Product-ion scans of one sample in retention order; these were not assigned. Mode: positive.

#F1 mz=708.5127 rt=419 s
BIG PEAKS: 184.075, 251.049, 327.078, 383.142, 439.204, 495.266, 496.270, 551.328, 607.391, 663.453

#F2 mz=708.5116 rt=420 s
BIG PEAKS: 184.075, 251.047, 327.078, 383.141, 439.204, 440.206, 495.266, 551.331, 607.392, 663.454

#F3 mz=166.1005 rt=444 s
BIG PEAKS: 124.088
MID-SIZE PEAKS: 125.080, 126.056, 150.114

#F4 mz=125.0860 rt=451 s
BIG PEAKS: 83.063, 125.088

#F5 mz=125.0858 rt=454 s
BIG PEAKS: 83.064, 84.058, 107.060
MID-SIZE PEAKS: 86.060

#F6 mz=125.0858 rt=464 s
BIG PEAKS: 83.062, 84.082, 123.060, 125.088
MID-SIZE PEAKS: 84.043, 96.046, 97.076

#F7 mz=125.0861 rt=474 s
BIG PEAKS: 83.062, 108.065
MID-SIZE PEAKS: 81.053

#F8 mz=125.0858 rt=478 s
BIG PEAKS: 83.063, 105.045, 107.064, 125.085
MID-SIZE PEAKS: 84.060

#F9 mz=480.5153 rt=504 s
BIG PEAKS: 480.517
MID-SIZE PEAKS: 83.086, 197.082, 226.808, 228.230, 256.265, 296.324, 464.519, 477.481, 478.495

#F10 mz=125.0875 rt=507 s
BIG PEAKS: 81.056, 83.062, 84.060, 96.067, 106.031, 125.091
MID-SIZE PEAKS: 107.061

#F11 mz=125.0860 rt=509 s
BIG PEAKS: 83.062, 125.086
MID-SIZE PEAKS: 84.062, 84.082, 85.058

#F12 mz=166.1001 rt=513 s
BIG PEAKS: 124.088
MID-SIZE PEAKS: 83.059, 95.064, 106.065, 107.063, 112.101, 122.074, 123.083, 125.076, 132.068

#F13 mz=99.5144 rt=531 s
BIG PEAKS: 97.012
MID-SIZE PEAKS: 74.938, 88.006, 92.949, 93.960
SMALL PEAKS: 75.938, 76.933, 78.935, 98.010

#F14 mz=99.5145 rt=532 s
BIG PEAKS: 97.012
MID-SIZE PEAKS: 92.951, 96.008, 98.010

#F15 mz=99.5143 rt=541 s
BIG PEAKS: 88.004, 97.010, 98.011

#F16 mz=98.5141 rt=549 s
BIG PEAKS: 84.003, 87.006
MID-SIZE PEAKS: 90.948, 96.010

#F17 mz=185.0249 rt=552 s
BIG PEAKS: 84.960, 90.949, 93.956, 102.959, 108.958, 116.971, 120.985
MID-SIZE PEAKS: 88.954, 101.954, 151.013

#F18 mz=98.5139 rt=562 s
BIG PEAKS: 87.006, 90.949, 96.011
MID-SIZE PEAKS: 89.970

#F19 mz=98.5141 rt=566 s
BIG PEAKS: 84.003, 87.005, 90.949, 93.010, 96.011
MID-SIZE PEAKS: 87.032, 95.012, 97.012

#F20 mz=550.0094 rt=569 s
BIG PEAKS: 74.935, 90.946, 92.947, 115.965, 133.973, 151.983, 185.097, 238.956, 246.920, 247.906

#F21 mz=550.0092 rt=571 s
BIG PEAKS: 90.948, 115.964, 133.972, 245.941, 247.933, 297.910
MID-SIZE PEAKS: 183.961, 185.950, 202.967, 256.968

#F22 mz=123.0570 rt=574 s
BIG PEAKS: 80.051, 90.950, 96.046, 123.058
MID-SIZE PEAKS: 78.035, 99.949, 106.032, 117.960
SMALL PEAKS: 100.948, 105.069

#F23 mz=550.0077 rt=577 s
BIG PEAKS: 84.965, 95.011, 115.963, 133.971, 166.043, 229.926, 246.920, 247.935, 266.925, 433.945

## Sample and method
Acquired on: maXis
Study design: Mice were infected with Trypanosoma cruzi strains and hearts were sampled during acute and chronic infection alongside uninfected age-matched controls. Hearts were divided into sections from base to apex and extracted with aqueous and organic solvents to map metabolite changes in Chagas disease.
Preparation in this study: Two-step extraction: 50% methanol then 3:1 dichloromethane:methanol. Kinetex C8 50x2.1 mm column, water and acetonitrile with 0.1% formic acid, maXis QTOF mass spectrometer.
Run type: pooled QC
Title: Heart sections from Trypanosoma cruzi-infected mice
